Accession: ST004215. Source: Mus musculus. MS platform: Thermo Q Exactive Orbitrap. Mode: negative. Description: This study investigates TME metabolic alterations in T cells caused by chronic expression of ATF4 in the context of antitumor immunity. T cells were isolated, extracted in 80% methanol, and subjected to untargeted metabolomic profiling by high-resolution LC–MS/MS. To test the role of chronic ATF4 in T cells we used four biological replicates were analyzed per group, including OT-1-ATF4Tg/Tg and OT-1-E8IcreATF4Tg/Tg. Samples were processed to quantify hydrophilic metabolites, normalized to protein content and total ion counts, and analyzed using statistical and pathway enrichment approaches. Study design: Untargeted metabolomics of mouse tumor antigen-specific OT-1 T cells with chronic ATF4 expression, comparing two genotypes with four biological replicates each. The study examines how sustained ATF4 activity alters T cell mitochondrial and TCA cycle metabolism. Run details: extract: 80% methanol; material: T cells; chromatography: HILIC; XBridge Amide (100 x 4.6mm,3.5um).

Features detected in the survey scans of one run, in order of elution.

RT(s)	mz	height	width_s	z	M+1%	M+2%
692	646.878	4.2e4	12	-	-	-
692	193.072	4.1e4	95	-	-	-
692	394.879	4.0e4	8	-	-	-
692	454.899	3.9e4	15	-	-	-
692	492.855	3.4e4	15	-	-	-
692	126.020	3.3e4	82	-	-	-
692	356.941	3.3e4	17	-	-	-
692	590.834	2.6e4	13	-	-	-
692	384.867	2.5e4	7	-	-	-
692	181.035	2.3e4	12	-	-	-
694	157.044	2.2e5	22	-	-	-
694	143.971	1.4e5	17	-	-	-
694	89.028	1.1e5	27	-	-	-
694	144.973	6.3e4	20	-	-	-
694	330.898	5.0e4	13	-	-	-
694	171.006	4.9e4	20	-	-	-
694	217.012	4.6e4	19	-	-	-
694	168.991	4.5e4	13	-	-	-
694	648.857	4.4e4	15	-	-	-
694	144.042	4.4e4	22	-	-	-
694	256.947	4.3e4	15	-	-	-
694	286.890	4.0e4	15	-	-	-
694	89.036	4.0e4	22	-	-	-
694	201.017	3.1e4	15	-	-	-
694	232.920	3.1e4	19	-	-	-
694	123.009	2.7e4	8	-	-	-
694	132.067	2.6e4	82	-	-	-
694	296.882	2.3e4	17	-	-	-
695	333.059	1.2e5	22	-	-	-
695	89.015	7.7e4	13	-	-	-
695	229.012	4.2e4	30	-	-	-
695	192.957	2.9e4	22	-	-	-
697	194.947	3.1e4	24	-	-	-
697	234.098	2.8e4	50	-	-	-
697	200.140	2.7e4	63	-	-	-
697	100.040	2.3e4	20	-	-	-
699	294.960	2.8e5	8	-	-	-
699	434.948	2.2e5	10	-	-	-
699	139.051	1.3e5	813	-	-	-
699	392.938	1.2e5	8	-	-	-
699	221.031	1.1e5	18	-	-	-
699	278.929	1.0e5	7	-	-	-
699	89.034	7.5e4	22	-	-	-
699	220.083	5.9e4	157	-	-	-
699	290.968	5.2e4	12	-	-	-
699	532.925	5.1e4	15	-	-	-
699	252.109	3.7e4	15	-	-	-
699	165.022	2.4e4	13	-	-	-
700	119.017	3.3e5	48	-	-	-
700	130.083	1.8e5	25	-	-	-
700	89.047	1.1e5	26	-	-	-
700	196.983	9.7e4	10	-	-	-
700	516.951	9.3e4	7	-	-	-
700	130.128	8.0e4	10	-	-	-
700	269.004	6.0e4	10	-	-	-
700	436.947	5.4e4	13	-	-	-
700	121.014	3.4e4	20	-	-	-
702	88.936	2.4e5	13	-	-	-
702	376.964	2.2e5	8	-	-	-
702	141.033	1.8e5	25	-	-	-
702	129.931	1.5e5	12	-	-	-
702	458.967	8.8e4	8	-	-	-
702	129.019	8.6e4	33	-	-	-
702	262.955	7.5e4	10	-	-	-
702	265.075	5.9e4	25	-	-	-
702	89.030	5.9e4	8	-	-	-
702	132.094	5.2e4	30	-	-	-
704	140.971	3.8e5	7	-	-	-
704	500.977	3.4e5	10	-	-	-
704	89.113	2.7e5	13	-	-	-
704	130.243	1.8e5	13	-	-	-
704	88.937	1.6e5	17	-	-	-
704	208.083	1.5e5	54	-	-	-
704	129.932	8.7e4	43	-	-	-
704	116.203	5.4e4	18	-	-	-
704	126.056	5.0e4	201	-	-	-
704	680.962	4.9e4	8	-	-	-
704	115.941	4.2e4	12	-	-	-
705	442.993	2.7e5	15	-	-	-
705	582.981	1.9e5	15	-	-	-
705	140.666	1.5e5	10	-	-	-
705	508.964	1.4e5	10	-	-	-
705	426.962	1.1e5	18	-	-	-
705	344.959	1.1e5	7	-	-	-
705	351.007	8.4e4	12	-	-	-
705	153.067	7.8e4	198	-	-	-
705	688.949	7.7e4	8	-	-	-
705	306.982	6.3e4	15	-	-	-
707	590.968	1.8e5	21	-	-	-
707	426.022	1.7e5	15	-	-	-
707	568.986	8.7e4	20	-	-	-
707	296.952	8.0e4	13	-	-	-
707	196.059	5.1e4	8	-	-	-
709	524.995	1.2e5	25	-	-	-
709	487.002	1.1e5	10	-	-	-
709	232.010	9.5e4	13	-	-	-
709	253.093	9.2e4	308	-	-	-
709	185.093	6.2e4	49	-	-	-
709	460.958	5.4e4	10	-	-	-
709	762.965	4.1e4	7	-	-	-
